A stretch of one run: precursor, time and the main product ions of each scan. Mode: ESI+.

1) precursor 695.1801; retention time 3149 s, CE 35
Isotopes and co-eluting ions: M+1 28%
	315.125;100
	563.156;47
	316.140;15
	564.249;13
	299.039;6

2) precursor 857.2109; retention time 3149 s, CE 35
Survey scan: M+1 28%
	549.175;100
	301.104;66
	286.139;8
	463.212;8
	681.265;6
	258.087;6
	609.118;6
	271.056;5
	771.178;5
	733.000;4

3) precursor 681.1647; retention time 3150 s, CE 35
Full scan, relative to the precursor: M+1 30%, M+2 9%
	301.072;100
	549.152;54
	286.107;9
	595.112;9
	463.117;5

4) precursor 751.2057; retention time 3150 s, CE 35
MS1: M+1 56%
	519.145;100
	271.097;78
	301.192;13
	463.095;7
	433.204;6
	503.249;6
	733.301;5
	604.273;4

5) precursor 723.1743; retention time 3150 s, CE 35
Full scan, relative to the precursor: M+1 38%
	301.074;100
	549.192;20
	637.165;14
	286.149;10
	258.152;5

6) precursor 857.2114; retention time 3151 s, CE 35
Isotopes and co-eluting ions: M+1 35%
	549.237;100
	301.089;81
	286.159;11
	463.120;11
	681.223;6
	591.243;5
	839.506;5
	291.209;5
	258.162;4

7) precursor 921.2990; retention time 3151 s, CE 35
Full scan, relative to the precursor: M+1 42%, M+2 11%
	519.219;100
	271.073;56
	903.317;30
	673.449;14
	902.426;10
	758.481;7
	611.302;7
	863.987;6
	759.559;5
	655.359;5

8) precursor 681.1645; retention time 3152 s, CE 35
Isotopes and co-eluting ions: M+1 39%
	301.130;100
	549.163;48
	286.053;10
	595.138;6
	463.208;5

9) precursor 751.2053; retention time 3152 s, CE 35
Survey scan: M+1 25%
	519.164;100
	271.081;81
	301.204;15
	463.179;10
	503.354;8
	433.000;5

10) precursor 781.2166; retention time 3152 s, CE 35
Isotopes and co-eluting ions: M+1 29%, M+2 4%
	549.184;100
	301.095;84
	550.244;70
	302.125;36
	463.102;11
	286.178;10
	258.160;6
	505.229;6
	763.283;6
	464.260;5

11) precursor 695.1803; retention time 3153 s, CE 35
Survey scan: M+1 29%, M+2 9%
	315.173;100
	563.175;53
	316.130;22
	564.234;17
	299.132;9
	447.253;7
	677.458;6
	475.268;5
	433.167;5

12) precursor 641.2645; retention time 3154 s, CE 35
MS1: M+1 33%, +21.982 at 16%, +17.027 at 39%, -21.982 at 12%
	623.326;100
	622.514;71
	303.181;63
	465.301;56
	339.299;35
	597.331;35
	609.373;32
	345.216;30
	624.727;18
	596.458;14

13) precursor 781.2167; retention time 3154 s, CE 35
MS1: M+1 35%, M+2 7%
	550.153;100
	549.163;83
	301.108;81
	302.105;49
	464.271;11
	463.120;9
	286.068;9
	534.165;7
	258.053;7
	764.357;4

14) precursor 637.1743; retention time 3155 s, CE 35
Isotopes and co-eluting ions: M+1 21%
	301.117;100
	505.147;56
	619.266;11
	618.286;7
	286.121;6

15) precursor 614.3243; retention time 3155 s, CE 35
	467.255;100
	596.353;52
	595.307;24
	450.278;13
	569.527;9
	449.279;7
	582.413;7
	364.250;7
	434.115;6
	598.272;5

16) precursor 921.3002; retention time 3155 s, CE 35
	519.186;100
	903.454;40
	271.157;39
	902.526;25
	655.432;19
	673.355;18
	885.464;12
	740.650;12
	678.093;11
	520.189;9

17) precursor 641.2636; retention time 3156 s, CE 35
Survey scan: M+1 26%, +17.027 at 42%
	622.542;100
	465.375;72
	303.214;63
	623.364;62
	339.153;47
	624.371;33
	302.168;33
	597.286;31
	488.039;26
	625.178;26

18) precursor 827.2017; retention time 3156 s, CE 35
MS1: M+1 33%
	519.160;100
	271.130;68
	579.197;10
	433.152;6
	291.018;5
	809.336;5
	808.400;4
	549.164;4

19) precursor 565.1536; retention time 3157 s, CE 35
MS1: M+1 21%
	271.059;100
	433.168;43
	403.200;4

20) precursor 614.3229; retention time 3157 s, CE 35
	467.239;100
	596.339;66
	595.376;49
	541.360;20
	571.641;17
	569.491;16
	480.219;15
	450.145;13
	437.261;11
	586.245;11

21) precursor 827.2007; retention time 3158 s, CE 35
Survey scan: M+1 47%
	519.234;100
	271.160;80
	579.214;12
	291.202;7
	808.583;6
	549.169;6
	309.046;5
	433.098;5
	651.290;4
	809.377;4

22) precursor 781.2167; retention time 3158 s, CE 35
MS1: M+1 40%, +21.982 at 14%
	551.037;100
	301.170;54
	302.144;49
	550.273;41
	549.292;27
	303.145;18
	765.505;17
	764.797;16
	739.615;15
	648.547;10

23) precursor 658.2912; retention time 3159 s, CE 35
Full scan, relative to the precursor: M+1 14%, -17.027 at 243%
	640.500;100
	639.550;74
	614.626;73
	567.399;59
	386.160;46
	613.705;44
	595.364;41
	268.163;36
	547.693;28
	626.296;27

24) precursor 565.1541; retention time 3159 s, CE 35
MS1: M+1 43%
	271.088;100
	433.174;47
	403.258;5

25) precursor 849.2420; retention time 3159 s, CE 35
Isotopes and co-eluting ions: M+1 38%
	520.190;100
	519.198;74
	832.188;68
	271.083;50
	272.138;31
	788.215;26
	833.180;18
	521.240;11
	814.349;7
	566.202;7

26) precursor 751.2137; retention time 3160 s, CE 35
	301.130;100
	519.136;60
	271.097;56
	463.187;47
	286.091;11
	503.229;10
	589.331;10
	258.094;8
	433.039;5
	733.330;4

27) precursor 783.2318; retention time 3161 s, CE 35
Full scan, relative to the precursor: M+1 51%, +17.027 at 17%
	301.142;100
	550.219;90
	551.243;65
	302.198;57
	549.565;46
	764.286;36
	765.420;22
	548.653;18
	303.115;14
	464.136;13

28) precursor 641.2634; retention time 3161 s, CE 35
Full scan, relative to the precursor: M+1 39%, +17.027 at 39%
	598.109;100
	623.391;80
	465.346;37
	610.243;27
	624.258;26
	609.270;22
	478.228;16
	576.699;12
	345.156;12
	479.363;12

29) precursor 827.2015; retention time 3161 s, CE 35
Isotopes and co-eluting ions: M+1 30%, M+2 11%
	519.115;100
	271.092;76
	520.157;24
	579.173;17
	272.170;11
	549.257;10
	301.221;10
	809.355;8
	580.238;6
	433.186;6

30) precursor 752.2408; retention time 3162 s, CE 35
	301.158;100
	463.127;38
	271.110;35
	302.139;29
	520.250;28
	519.171;24
	464.198;23
	272.156;21
	589.318;14
	286.243;8

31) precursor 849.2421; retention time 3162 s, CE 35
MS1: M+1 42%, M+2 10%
	519.177;100
	271.136;49
	831.363;38
	787.201;13
	830.706;8
	433.158;7
	583.247;6
	565.283;5
	813.124;4

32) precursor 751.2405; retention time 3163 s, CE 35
	301.132;100
	463.175;46
	271.109;42
	519.187;36
	286.107;13
	589.294;9
	503.252;6
	258.088;6

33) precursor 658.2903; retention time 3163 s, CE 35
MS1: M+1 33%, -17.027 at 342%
	640.581;100
	614.307;46
	639.578;31
	608.469;27
	575.996;17
	345.350;16
	625.196;16
	595.506;15
	503.082;14
	623.778;13

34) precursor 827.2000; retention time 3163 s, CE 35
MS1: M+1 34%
	519.106;100
	271.105;95
	520.141;34
	549.185;18
	579.184;16
	809.350;11
	301.203;11
	810.218;10
	272.053;9
	783.847;9

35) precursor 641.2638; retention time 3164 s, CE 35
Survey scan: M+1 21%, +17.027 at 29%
	598.389;100
	623.398;66
	465.360;52
	597.600;50
	624.241;37
	434.202;32
	609.335;28
	376.114;25
	614.417;20
	610.340;18

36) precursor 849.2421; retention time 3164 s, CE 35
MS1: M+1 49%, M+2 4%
	519.153;100
	271.136;54
	831.369;35
	787.212;11
	433.153;9
	830.609;8
	565.358;7
	583.360;6
	601.305;6
	813.312;5

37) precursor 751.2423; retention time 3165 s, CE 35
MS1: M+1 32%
	301.078;100
	463.130;51
	519.132;34
	271.078;28
	589.268;12
	286.160;11
	258.060;7
	503.339;5

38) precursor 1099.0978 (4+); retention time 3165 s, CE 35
	1278.220;100
	1407.755;89
	1327.150;78
	1167.989;78
	1364.852;71
	1133.074;62
	1053.373;56
	1235.428;48
	1185.532;41
	1072.413;35

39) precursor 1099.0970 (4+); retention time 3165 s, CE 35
	1278.110;100
	1132.947;97
	1364.679;85
	1407.441;73
	1052.839;68
	1235.550;64
	1168.036;59
	1072.468;52
	1015.440;39
	1327.313;38

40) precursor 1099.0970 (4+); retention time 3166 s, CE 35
	1365.257;100
	1235.662;72
	1327.308;72
	1278.544;72
	1132.941;72
	1167.982;53
	1053.277;53
	1407.909;50
	1185.948;45
	1168.589;45

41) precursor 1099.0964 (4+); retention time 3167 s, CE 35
	1364.996;100
	1133.108;82
	1278.308;78
	1407.384;52
	1408.009;51
	1168.270;40
	1227.082;40
	1185.487;39
	1072.358;31
	1053.570;27

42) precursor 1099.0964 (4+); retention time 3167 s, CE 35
	1278.074;100
	1364.832;97
	1133.219;55
	1053.322;43
	1235.465;41
	1327.386;39
	1407.295;38
	1407.903;38
	1185.582;35
	1167.878;34

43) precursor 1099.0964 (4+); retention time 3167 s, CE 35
	1364.961;100
	1407.752;97
	1278.302;92
	1133.152;91
	1168.311;72
	1235.525;69
	1327.295;52
	1053.368;46
	1191.790;45
	980.705;29

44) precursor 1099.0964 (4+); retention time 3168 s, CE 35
	1364.762;100
	1235.330;91
	1168.001;81
	1133.062;79
	1407.641;70
	1015.464;64
	1278.044;63
	1053.284;60
	893.609;40
	980.699;39

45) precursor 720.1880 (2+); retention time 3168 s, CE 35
	271.050;100
	519.143;44
	921.250;31
	677.290;13
	313.188;7
	701.362;6
	655.088;5
	698.284;5
	433.073;5
	561.052;5

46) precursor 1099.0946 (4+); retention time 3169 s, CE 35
	1278.386;100
	1365.267;85
	1133.375;67
	1235.673;61
	1408.158;52
	1327.394;50
	1053.544;49
	1186.059;45
	1168.534;42
	1191.923;39

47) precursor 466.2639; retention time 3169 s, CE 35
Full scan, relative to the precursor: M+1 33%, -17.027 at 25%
	287.256;100
	295.081;99
	269.202;78
	258.724;72
	251.145;53
	448.264;45
	257.084;35
	233.185;27
	317.043;24
	277.014;20

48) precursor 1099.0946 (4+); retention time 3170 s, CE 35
	1278.546;100
	1408.134;90
	1365.357;81
	1133.165;53
	1235.879;45
	1168.517;42
	1053.615;39
	1327.452;37
	1186.054;32
	1072.690;23

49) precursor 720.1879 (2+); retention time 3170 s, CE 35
	271.090;100
	519.172;53
	921.279;28
	677.167;21
	655.172;11
	701.511;9
	697.932;7
	673.304;6
	702.379;6
	561.199;5

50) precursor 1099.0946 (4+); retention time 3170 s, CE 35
	1364.577;100
	1327.034;55
	1008.625;52
	1072.468;35
	1235.074;31
	960.256;25
	1132.682;22
	1052.950;20
	1161.762;19
	1137.635;16

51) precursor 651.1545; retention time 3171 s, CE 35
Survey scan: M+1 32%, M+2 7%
	271.073;100
	519.219;60
	565.084;5
	433.137;5

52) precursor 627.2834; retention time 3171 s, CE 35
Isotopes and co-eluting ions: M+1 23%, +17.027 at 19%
	609.414;100
	608.645;71
	583.425;52
	582.770;28
	378.999;19
	504.291;17
	553.191;17
	505.275;17
	567.462;15
	579.399;14

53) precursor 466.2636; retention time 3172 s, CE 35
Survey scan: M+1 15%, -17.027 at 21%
	294.929;100
	287.247;68
	269.114;62
	258.721;58
	251.160;43
	257.117;38
	233.242;24
	447.796;24
	317.062;23
	448.490;21

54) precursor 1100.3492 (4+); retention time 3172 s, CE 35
	1278.546;100
	1168.290;78
	1365.406;78
	1407.828;69
	1235.796;65
	1133.531;58
	1327.410;57
	1192.215;45
	1186.102;43
	1132.926;35

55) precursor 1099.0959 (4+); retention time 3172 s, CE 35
	1050.123;100
	1053.062;93
	1133.016;89
	927.589;77
	975.403;66
	941.506;52
	969.409;42
	1235.188;39
	1054.411;36
	1133.815;35

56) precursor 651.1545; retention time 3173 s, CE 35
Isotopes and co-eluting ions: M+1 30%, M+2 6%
	271.086;100
	519.147;60
	565.104;5
	433.228;5

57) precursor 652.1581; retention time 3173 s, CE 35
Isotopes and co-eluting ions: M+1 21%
	271.119;100
	519.155;61
	272.075;14
	520.242;13
	565.171;7

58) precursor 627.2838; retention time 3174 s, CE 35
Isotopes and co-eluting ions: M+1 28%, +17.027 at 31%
	609.361;100
	583.569;60
	608.320;56
	610.352;20
	560.994;15
	582.445;14
	581.132;14
	479.253;12
	497.222;11
	590.316;11

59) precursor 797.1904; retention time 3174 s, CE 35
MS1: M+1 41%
	519.130;100
	271.145;100
	549.120;19
	779.269;8
	313.075;8
	403.198;7
	261.108;6
	433.117;6
	778.280;5

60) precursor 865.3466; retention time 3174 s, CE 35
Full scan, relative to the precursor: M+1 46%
	847.499;100
	433.182;70
	271.213;26
	846.421;25
	829.203;19
	820.417;16
	821.313;16
	519.307;15
	805.578;15
	700.182;14

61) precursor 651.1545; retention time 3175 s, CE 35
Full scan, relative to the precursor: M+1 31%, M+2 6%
	271.057;100
	519.185;64
	272.098;16
	520.183;13
	565.148;6
	433.145;5

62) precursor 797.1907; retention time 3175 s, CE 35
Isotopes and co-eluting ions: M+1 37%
	519.129;100
	271.063;92
	549.293;12
	403.206;7
	261.117;6
	779.084;5

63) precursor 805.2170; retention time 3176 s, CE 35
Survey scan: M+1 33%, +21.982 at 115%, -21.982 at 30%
	519.156;100
	271.048;86
	557.296;12
	433.136;10

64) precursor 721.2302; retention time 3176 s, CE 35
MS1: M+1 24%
	271.098;100
	519.101;30
	272.119;19
	433.185;13
	520.163;13
	677.706;10
	559.270;10
	693.027;6
	702.915;5
	655.399;5

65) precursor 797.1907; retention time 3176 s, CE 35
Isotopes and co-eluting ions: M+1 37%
	271.085;100
	520.253;74
	519.172;69
	272.122;49
	550.264;21
	261.132;12
	549.349;11
	779.565;9
	663.396;7
	780.422;6

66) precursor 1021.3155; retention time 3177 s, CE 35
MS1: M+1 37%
	975.327;100
	519.248;40
	939.166;21
	957.411;20
	813.212;8
	1002.725;7
	890.299;6
	727.193;5

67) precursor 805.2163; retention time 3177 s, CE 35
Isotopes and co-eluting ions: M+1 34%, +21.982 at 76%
	519.195;100
	271.075;74
	433.120;10
	557.290;9
	787.174;4

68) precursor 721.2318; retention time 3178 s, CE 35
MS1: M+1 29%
	271.126;100
	519.154;24
	433.229;16
	272.163;15
	520.303;13
	559.223;10
	674.207;6
	677.643;4
	703.485;4

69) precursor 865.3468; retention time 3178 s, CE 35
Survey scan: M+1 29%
	847.417;100
	821.392;79
	846.625;74
	271.071;69
	642.575;30
	684.983;27
	659.205;25
	833.262;23
	518.933;23
	831.647;23

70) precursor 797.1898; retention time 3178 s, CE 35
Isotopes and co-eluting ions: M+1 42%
	271.096;100
	519.151;100
	520.183;56
	549.154;26
	272.064;25
	550.196;17
	779.235;15
	780.402;10
	531.101;6
	313.042;5

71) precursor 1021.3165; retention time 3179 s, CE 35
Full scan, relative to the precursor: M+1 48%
	975.291;100
	519.131;32
	957.242;23
	939.270;23
	813.226;7
	727.320;6

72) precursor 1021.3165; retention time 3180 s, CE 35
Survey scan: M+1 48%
	975.203;100
	519.165;37
	957.218;25
	939.225;21
	813.177;7
	727.202;6

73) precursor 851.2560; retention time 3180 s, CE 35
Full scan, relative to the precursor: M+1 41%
	519.157;100
	271.179;85
	603.422;12
	433.139;9
	520.242;9
	833.370;6
	832.470;5

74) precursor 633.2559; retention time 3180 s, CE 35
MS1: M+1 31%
	615.373;100
	597.380;50
	614.728;14
	485.307;10

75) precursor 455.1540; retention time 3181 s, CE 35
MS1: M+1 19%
	207.133;100
	437.261;52
	189.103;30
	161.104;30
	436.247;27
	343.180;19
	438.357;8
	409.203;8
	329.200;7
	231.137;7

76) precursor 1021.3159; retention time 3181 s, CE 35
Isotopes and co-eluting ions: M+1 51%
	975.194;100
	519.145;38
	957.268;24
	939.250;21
	813.316;9
	727.302;6

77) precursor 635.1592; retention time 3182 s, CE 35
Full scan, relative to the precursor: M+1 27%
	255.073;100
	503.215;79
	616.337;58
	598.365;21
	617.312;20
	599.511;8
	417.045;7
	549.003;6

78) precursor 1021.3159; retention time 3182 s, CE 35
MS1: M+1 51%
	976.233;100
	940.262;23
	958.260;23
	519.139;23
	520.249;21
	975.552;14
	814.287;8
	728.375;5

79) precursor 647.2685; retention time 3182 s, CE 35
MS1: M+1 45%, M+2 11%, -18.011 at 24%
	629.300;100
	602.388;34
	585.293;34
	628.347;32
	603.349;31
	615.290;20
	485.187;12
	597.368;11
	611.383;9
	619.459;8

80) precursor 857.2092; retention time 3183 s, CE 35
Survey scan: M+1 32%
	549.200;100
	301.228;76
	463.192;9
	286.148;7
	609.139;7
	258.225;6
	519.150;5
	681.250;4
	838.382;4
	505.211;4

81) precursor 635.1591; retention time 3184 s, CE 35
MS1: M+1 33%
	255.042;100
	503.141;88
	616.346;37
	598.365;15
	617.387;11
	549.192;6
	417.239;5

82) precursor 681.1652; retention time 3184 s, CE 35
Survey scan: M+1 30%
	301.162;100
	549.222;50
	286.048;10
	595.321;6
	463.202;6
	505.204;4

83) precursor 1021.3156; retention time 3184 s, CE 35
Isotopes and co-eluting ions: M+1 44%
	976.289;100
	958.173;29
	519.184;23
	520.261;23
	940.379;22
	975.623;22
	814.216;8
	728.330;6

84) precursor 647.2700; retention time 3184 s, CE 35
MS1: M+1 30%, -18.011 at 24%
	629.251;100
	585.394;39
	603.445;33
	628.392;29
	602.134;11
	614.323;9
	615.228;9
	611.467;8
	561.518;7
	600.636;6

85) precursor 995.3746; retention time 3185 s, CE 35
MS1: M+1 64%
	977.129;100
	519.303;54
	802.819;11
	831.382;11
	952.137;9
	833.243;9
	769.456;7
	464.184;6
	804.037;5
	922.215;5

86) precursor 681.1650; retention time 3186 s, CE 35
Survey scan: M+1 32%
	301.094;100
	549.152;46
	286.042;10
	595.094;6
	463.150;5
	505.106;4

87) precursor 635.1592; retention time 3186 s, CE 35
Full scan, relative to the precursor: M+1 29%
	255.076;100
	503.126;85
	504.184;21
	256.082;14
	617.288;6
	417.209;5
	549.095;5

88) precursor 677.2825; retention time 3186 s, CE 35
	645.331;100
	659.386;94
	641.380;30
	627.308;28
	273.245;20
	317.156;12
	299.282;11
	658.352;10
	644.349;10
	373.341;9

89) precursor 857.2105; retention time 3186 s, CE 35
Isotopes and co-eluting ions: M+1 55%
	549.189;100
	301.137;89
	519.152;14
	838.387;12
	463.272;10
	609.154;10
	271.132;9
	839.364;8
	771.324;8
	694.349;6

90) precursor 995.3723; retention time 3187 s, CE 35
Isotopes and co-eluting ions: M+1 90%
	519.119;100
	977.508;87
	976.825;60
	833.524;43
	863.196;31
	754.006;28
	932.480;25
	815.480;21
	951.678;20
	959.414;19

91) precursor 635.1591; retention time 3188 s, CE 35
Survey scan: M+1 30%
	255.051;100
	503.147;94
	504.164;21
	256.174;14
	549.115;5

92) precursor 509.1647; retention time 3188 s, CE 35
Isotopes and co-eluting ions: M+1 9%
	243.154;100
	491.259;95
	261.219;93
	473.226;47
	490.501;17
	465.343;11
	477.432;7
	464.364;6
	500.301;5
	463.178;5

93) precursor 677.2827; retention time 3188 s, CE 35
	659.390;100
	645.442;94
	373.180;21
	641.374;18
	658.599;17
	627.414;16
	273.251;12
	601.243;12
	644.411;11
	303.257;9

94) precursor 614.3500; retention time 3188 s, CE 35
	467.299;100
	596.359;45
	595.445;23
	569.436;17
	364.027;13
	597.406;11
	449.422;11
	570.501;9
	308.266;8
	437.500;6

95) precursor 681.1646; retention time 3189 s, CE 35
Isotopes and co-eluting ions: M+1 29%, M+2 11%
	301.117;100
	549.194;46
	550.167;28
	302.105;27
	595.247;10
	286.131;8
	596.158;4

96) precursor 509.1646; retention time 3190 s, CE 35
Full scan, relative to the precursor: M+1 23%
	261.104;100
	243.108;90
	491.323;79
	473.141;55
	465.302;9
	463.406;8
	189.090;5
	454.412;5
	455.298;4
	499.888;4

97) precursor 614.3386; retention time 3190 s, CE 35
	467.277;100
	596.386;50
	595.323;32
	569.465;24
	597.316;13
	573.055;11
	449.268;9
	289.241;8
	364.428;8
	451.693;7

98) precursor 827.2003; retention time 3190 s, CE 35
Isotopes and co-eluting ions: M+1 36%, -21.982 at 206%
	549.170;100
	301.122;62
	519.138;17
	270.997;11
	681.178;9
	463.201;9
	286.021;6
	809.518;5
	815.566;5
	579.283;5

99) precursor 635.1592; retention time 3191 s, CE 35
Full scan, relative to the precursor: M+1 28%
	504.161;100
	255.058;74
	256.072;65
	503.150;26
	505.189;23
	257.190;8
	550.136;5
	418.112;4

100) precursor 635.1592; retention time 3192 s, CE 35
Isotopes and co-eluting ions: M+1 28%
	504.145;100
	256.065;72
	255.014;69
	503.176;27
	505.117;22
	257.190;9

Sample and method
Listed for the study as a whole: Petroselinum crispum, blank sample
MS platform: LTQ-FT (Thermo Fisher Scientific)
Sample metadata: organism: Petroselinum crispum; treatment: cultivation shelf grown; tissue: shoot; cultivar: Paramount
Project: LC-MS analysis of parsley
Accession: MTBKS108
